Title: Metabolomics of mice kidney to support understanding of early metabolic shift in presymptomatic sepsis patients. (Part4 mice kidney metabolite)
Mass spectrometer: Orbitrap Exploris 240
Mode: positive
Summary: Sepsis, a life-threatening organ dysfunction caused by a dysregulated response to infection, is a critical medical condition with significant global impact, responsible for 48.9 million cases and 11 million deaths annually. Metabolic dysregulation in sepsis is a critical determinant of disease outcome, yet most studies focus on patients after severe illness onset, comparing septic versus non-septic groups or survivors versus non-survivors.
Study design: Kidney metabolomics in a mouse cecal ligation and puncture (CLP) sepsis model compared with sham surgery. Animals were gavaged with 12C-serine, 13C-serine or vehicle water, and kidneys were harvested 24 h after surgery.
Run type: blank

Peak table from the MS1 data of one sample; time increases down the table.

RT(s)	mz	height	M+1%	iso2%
554	746.299	4.6e5	-	-
554	712.130	4.5e5	-	-
554	790.314	3.5e5	-	-
554	790.866	3.5e5	114	-
554	752.396	3.2e5	-	-
555	887.666	5.1e5	-	-
555	945.176	4.9e5	162	-
555	887.480	4.8e5	-	-
555	711.482	4.4e5	89	-
555	837.567	4.0e5	54	-
555	792.032	3.9e5	-	-
555	889.788	3.8e5	-	-
555	790.480	3.7e5	126	-
555	789.480	2.4e5	-	-
555	750.347	2.4e5	-	-
555	712.031	4.9e5	-	-
555	749.139	4.8e5	-	-
555	109.101	4.7e5	-	-
555	946.643	4.6e5	-	-
555	886.102	4.5e5	147	-
555	711.881	4.2e5	71	-
555	749.666	3.9e5	-	-
555	503.205	3.8e5	-	-
555	792.199	3.7e5	-	-
555	791.256	3.5e5	77	-
555	637.469	3.1e5	70	-
555	712.230	2.9e5	-	-
555	306.264	2.8e5	-	-
555	889.724	2.6e5	-	-
555	675.747	2.4e5	-	-
555	203.081	2.0e5	-	-
556	945.442	5.0e5	-	-
556	791.034	4.7e5	-	-
556	323.200	4.5e5	-	-
556	318.245	4.3e5	-	-
556	789.540	4.3e5	-	-
556	415.210	4.2e5	-	-
556	95.085	4.1e5	-	-
556	301.218	3.8e5	-	-
556	835.802	3.7e5	-	-
556	385.293	3.7e5	-	-
556	837.388	3.7e5	-	-
556	837.622	3.6e5	-	-
556	675.368	3.6e5	145	-
556	750.716	3.3e5	-	-
556	787.035	3.1e5	-	-
556	835.743	2.9e5	-	-
556	790.090	2.7e5	116	-
557	710.233	4.7e5	-	-
557	310.238	3.7e5	-	-
557	675.795	3.7e5	-	-
557	790.812	3.7e5	91	-
557	788.427	3.5e5	101	-
557	712.184	2.7e5	-	-
557	83.085	2.7e5	-	-
557	835.686	4.9e5	-	-
557	788.317	4.7e5	-	-
557	835.215	4.4e5	-	-
557	746.932	4.3e5	-	-
557	945.576	4.1e5	-	-
557	750.558	3.5e5	-	-
557	790.923	3.4e5	-	-
557	233.190	3.4e5	-	-
557	837.271	3.2e5	-	-
557	786.926	3.0e5	-	-
557	708.485	2.6e5	-	-
557	833.335	2.2e5	-	-
558	787.703	5.0e5	-	-
558	708.282	4.7e5	-	-
558	709.734	3.2e5	-	-
558	709.688	2.6e5	-	-
559	749.243	3.3e5	-	-
560	749.296	3.5e5	-	-
560	747.983	2.7e5	-	-
560	711.332	2.3e5	-	-
561	749.561	2.3e5	-	-
561	213.148	1.2e5	-	-
561	790.649	2.5e5	-	-
561	836.742	1.1e5	-	-
562	793.422	1.3e5	-	-
563	84.081	9.9e4	-	-
563	710.334	2.2e5	-	-
563	792.591	1.7e5	-	-
564	253.216	1.8e5	-	-
564	758.572	1.4e5	-	-
565	342.309	2.8e5	-	-
565	473.345	2.3e5	-	-
565	271.190	4.3e5	-	-
565	344.226	3.3e5	-	-
565	279.232	1.1e5	-	-
566	293.173	2.8e5	-	-
566	719.445	2.5e5	90	-
566	87.084	2.0e5	-	-
566	413.251	1.9e5	-	-
566	288.216	1.8e5	-	-
566	349.181	1.4e5	-	-
566	211.169	9.9e4	-	-
567	364.227	1.8e5	-	-
567	308.280	1.7e5	-	-
567	402.339	1.4e5	-	-
567	697.432	4.3e5	80	-
567	393.310	2.3e5	-	-
567	335.279	1.3e5	-	-
567	535.336	9.6e4	-	-
568	741.961	2.0e5	-	-
568	117.091	1.2e5	-	-
569	267.268	1.7e5	-	-
569	219.174	8.6e4	-	-
569	615.456	2.5e5	72	-
569	390.358	2.4e5	-	-
569	513.322	1.1e5	-	-
569	86.060	9.4e4	-	-
570	747.878	1.6e5	-	-
570	267.195	9.8e4	-	-
570	141.091	8.3e4	-	-
571	601.942	1.0e5	-	-
571	660.489	1.7e5	-	-
572	572.437	2.5e5	-	-
572	361.222	2.3e5	-	-
572	441.189	1.4e5	-	-
572	434.276	1.2e5	-	-
572	300.202	1.1e5	-	-
572	72.044	8.4e4	-	-
572	84.044	8.4e4	-	-
573	280.225	4.1e5	-	-
573	269.209	3.0e5	-	-
573	264.253	2.6e5	-	-
573	528.411	2.3e5	-	-
573	601.440	1.8e5	-	-
574	484.385	2.6e5	-	-
574	408.253	1.6e5	-	-
574	246.863	8.0e4	-	-
574	440.359	2.7e5	-	-
574	335.279	2.5e5	-	-
574	297.242	1.6e5	-	-
574	279.232	1.1e5	-	-
574	491.309	1.1e5	-	-
574	372.893	9.4e4	-	-
574	557.348	8.1e4	-	-
575	308.280	3.6e5	-	-
575	396.332	2.9e5	-	-
575	433.777	2.4e5	-	-
575	352.306	2.2e5	-	-
575	424.762	1.3e5	-	-
575	215.093	8.8e4	-	-
576	936.569	4.3e5	61	-
576	411.262	1.2e5	-	-
576	446.774	1.1e5	-	-
576	99.080	8.2e4	-	-
576	724.452	4.5e5	50	-
576	644.495	2.4e5	-	-
577	341.173	3.3e5	-	-
577	762.469	2.3e5	-	-
577	250.178	2.1e5	-	-
577	579.427	1.8e5	69	-
577	298.274	1.7e5	-	-
577	280.263	1.1e5	-	-
577	370.331	1.1e5	-	-
577	99.044	9.9e4	-	-
577	235.169	9.5e4	-	-
577	146.974	9.2e4	-	-
577	105.070	8.9e4	-	-
577	535.335	8.9e4	-	-
577	665.461	7.4e4	-	-
578	433.275	3.9e5	-	-
578	320.243	2.1e5	-	-
578	452.280	1.8e5	-	-
578	768.478	1.2e5	-	-
578	758.570	1.1e5	-	-
578	241.216	1.9e5	-	-
578	513.322	1.1e5	-	-
579	375.290	4.5e5	30	-
579	387.274	2.1e5	-	-
579	443.241	1.6e5	-	-
579	298.347	1.5e5	-	-
579	223.169	8.0e4	-	-
580	259.238	2.1e5	-	-
580	746.561	1.7e5	-	-
580	121.101	1.2e5	-	-
580	397.304	3.4e5	46	-
580	227.164	2.3e5	-	-
580	199.133	1.8e5	-	-
580	225.132	9.8e4	-	-
580	258.215	9.5e4	-	-
580	129.055	8.4e4	-	-
581	593.443	3.3e5	-	-
581	496.306	2.4e5	-	-
581	325.178	2.2e5	-	-
581	139.112	1.9e5	-	-
581	332.279	1.4e5	-	-
581	709.286	1.3e5	-	-
581	193.143	8.2e4	-	-
581	84.044	7.6e4	-	-
581	327.078	7.4e4	-	-
582	441.330	1.6e5	-	-
582	301.216	1.2e5	-	-
582	491.310	8.8e4	-	-
582	188.128	8.6e4	-	-
582	557.414	1.6e5	-	-
583	593.944	1.6e5	-	-
583	637.469	9.2e4	-	-
583	600.698	7.7e4	-	-
584	177.112	1.8e5	-	-
584	787.929	1.1e5	-	-
584	158.097	1.0e5	-	-
584	70.065	8.7e4	-	-
584	67.054	7.4e4	-	-
584	584.358	5.0e5	46	-
584	372.347	3.6e5	-	-
584	540.332	3.4e5	41	-
584	394.330	2.7e5	-	-
584	70.073	9.3e4	-	-
584	518.813	7.9e4	-	-
585	444.362	2.9e5	-	-
585	709.335	9.5e4	-	-
585	258.214	9.5e4	-	-
585	221.190	9.4e4	-	-
585	565.855	9.3e4	-	-
585	207.174	7.1e4	-	-
586	259.238	1.6e5	-	-
586	267.231	8.7e4	-	-
586	149.961	7.4e4	-	-
587	343.296	1.9e5	-	-
587	296.899	8.0e4	-	-
588	267.194	1.6e5	-	-
588	297.279	7.2e4	-	-
588	446.802	6.5e4	-	-
588	406.121	2.0e5	-	-
588	244.227	9.1e4	-	-
588	631.393	8.4e4	-	-
588	313.178	7.9e4	-	-
588	535.902	7.2e4	-	-
588	572.434	6.2e4	-	-
589	227.201	2.9e5	-	-
589	209.190	1.8e5	-	-
590	215.126	6.7e4	-	-
590	482.405	5.4e4	-	-
590	197.154	7.7e4	-	-
591	383.141	1.7e5	-	-
591	535.400	1.4e5	-	-
591	299.222	1.2e5	-	-
591	365.303	6.7e4	-	-
591	472.780	5.6e4	-	-
592	571.931	1.5e5	-	-
592	339.215	1.1e5	-	-
592	240.232	1.0e5	-	-
592	72.044	8.8e4	-	-
592	291.195	7.7e4	-	-
592	507.794	6.8e4	-	-
592	73.969	6.3e4	-	-
592	289.274	5.6e4	-	-
592	99.044	9.2e4	-	-
592	278.246	6.5e4	-	-
592	653.407	6.4e4	-	-
592	420.319	6.2e4	-	-
593	301.237	1.6e5	-	-
593	131.070	8.5e4	-	-
593	347.125	7.7e4	-	-
593	86.060	6.4e4	-	-
593	213.160	6.3e4	-	-
593	144.983	5.3e4	-	-
594	249.206	8.4e4	-	-
594	233.190	7.5e4	-	-
594	532.711	6.7e4	-	-
594	97.101	6.6e4	-	-
594	311.219	1.3e5	-	-
594	153.127	6.6e4	-	-
594	281.210	6.5e4	-	-
594	88.022	5.7e4	-	-
595	289.237	1.8e5	-	-
595	355.246	9.4e4	-	-
595	237.185	7.6e4	-	-
595	276.290	1.2e5	-	-
595	277.180	9.3e4	-	-
595	314.269	8.4e4	-	-
595	804.490	8.2e4	-	-
595	397.272	8.1e4	-	-
595	198.185	7.2e4	-	-
595	479.371	6.6e4	-	-
595	200.165	5.8e4	-	-
596	571.429	2.6e5	-	-
596	127.112	1.2e5	-	-
596	183.174	9.6e4	-	-
596	84.044	8.3e4	-	-
596	556.442	7.7e4	-	-
596	253.142	7.4e4	-	-
596	315.134	7.2e4	-	-
596	369.384	6.6e4	-	-
597	285.242	3.1e5	-	-
597	243.195	1.5e5	-	-
597	513.388	1.2e5	-	-
597	614.448	1.1e5	-	-
597	615.454	9.7e4	-	-
597	333.264	8.8e4	-	-
597	455.262	7.9e4	-	-
597	237.221	7.8e4	-	-
597	174.962	5.8e4	-	-
597	329.211	2.0e5	-	-
597	356.353	1.3e5	-	-
597	327.078	8.7e4	-	-
597	535.336	8.4e4	-	-
597	213.185	6.9e4	-	-
597	450.307	6.7e4	-	-
597	564.359	6.5e4	-	-
597	293.209	5.7e4	-	-
598	570.422	1.8e5	-	-
598	143.070	8.9e4	-	-
598	139.075	7.1e4	-	-
598	440.268	6.9e4	-	-
598	119.086	6.0e4	-	-
599	480.158	2.5e5	-	-
599	371.101	2.5e5	-	-
599	297.083	2.1e5	-	-
599	572.433	7.0e4	-	-
599	323.916	6.6e4	-	-
599	103.050	6.5e4	-	-
599	653.407	6.5e4	-	-
599	256.300	6.1e4	-	-
599	446.802	5.7e4	-	-
599	445.120	2.0e5	-	-
599	526.395	1.2e5	-	-
599	167.055	1.1e5	-	-
599	482.369	1.1e5	-	-
599	438.343	1.1e5	-	-
599	758.569	6.9e4	-	-
600	223.064	1.4e5	-	-
600	287.149	7.3e4	-	-
600	113.096	7.2e4	-	-
601	358.241	1.4e5	-	-
601	98.079	7.4e4	-	-
601	135.117	7.2e4	-	-
601	491.374	6.6e4	-	-
601	261.242	6.1e4	-	-
601	225.110	5.5e4	-	-
601	206.089	1.0e5	-	-
601	144.066	8.4e4	-	-
601	348.275	7.9e4	-	-
601	337.272	7.8e4	-	-
601	361.222	7.6e4	-	-
601	325.235	7.6e4	-	-
601	282.204	7.0e4	-	-
601	296.899	6.8e4	-	-
602	400.342	1.4e5	-	-
602	97.101	6.7e4	-	-
603	294.240	3.4e5	-	-
603	549.918	1.5e5	-	-
603	367.251	1.4e5	-	-
603	359.243	1.0e5	-	-
603	139.112	6.9e4	-	-
603	103.075	6.4e4	-	-
603	353.230	4.0e5	18	-
603	137.096	9.4e4	-	-
603	199.133	8.0e4	-	-
603	295.226	7.5e4	-	-
603	670.233	5.7e4	-	-
604	89.085	8.6e4	-	-
604	624.237	7.1e4	-	-
604	564.360	6.8e4	-	-
604	632.278	6.4e4	-	-
604	593.442	6.2e4	-	-
604	215.070	6.1e4	-	-
604	373.246	5.5e4	-	-
604	285.206	5.4e4	-	-
605	277.180	8.7e4	-	-
605	469.296	7.5e4	-	-
605	549.416	1.9e5	-	-
605	415.211	6.6e4	-	-
605	207.174	6.0e4	-	-
606	131.070	7.1e4	-	-
606	469.329	6.9e4	-	-
606	127.075	6.6e4	-	-
606	365.303	6.6e4	-	-
606	549.508	5.3e4	-	-
607	309.240	1.3e5	-	-
607	225.185	7.7e4	-	-
607	129.048	6.6e4	-	-
607	521.829	8.7e4	-	-
607	89.071	7.5e4	-	-
607	285.298	7.0e4	-	-
607	288.290	5.7e4	-	-
608	360.363	1.7e5	-	-
608	239.199	9.4e4	-	-
608	472.780	5.8e4	-	-
609	469.362	6.9e4	-	-
609	250.214	1.9e5	-	-
609	513.322	8.9e4	-	-
609	300.290	6.9e4	-	-
609	369.384	5.7e4	-	-
609	235.206	5.5e4	-	-
610	183.174	7.0e4	-	-
610	213.160	6.0e4	-	-
611	716.438	7.6e4	-	-
611	600.698	6.6e4	-	-
611	129.055	8.2e4	-	-
611	313.178	8.2e4	-	-
611	220.935	8.2e4	-	-
611	440.869	7.4e4	-	-
611	331.889	6.1e4	-	-
612	321.240	1.4e5	-	-
612	109.065	7.6e4	-	-
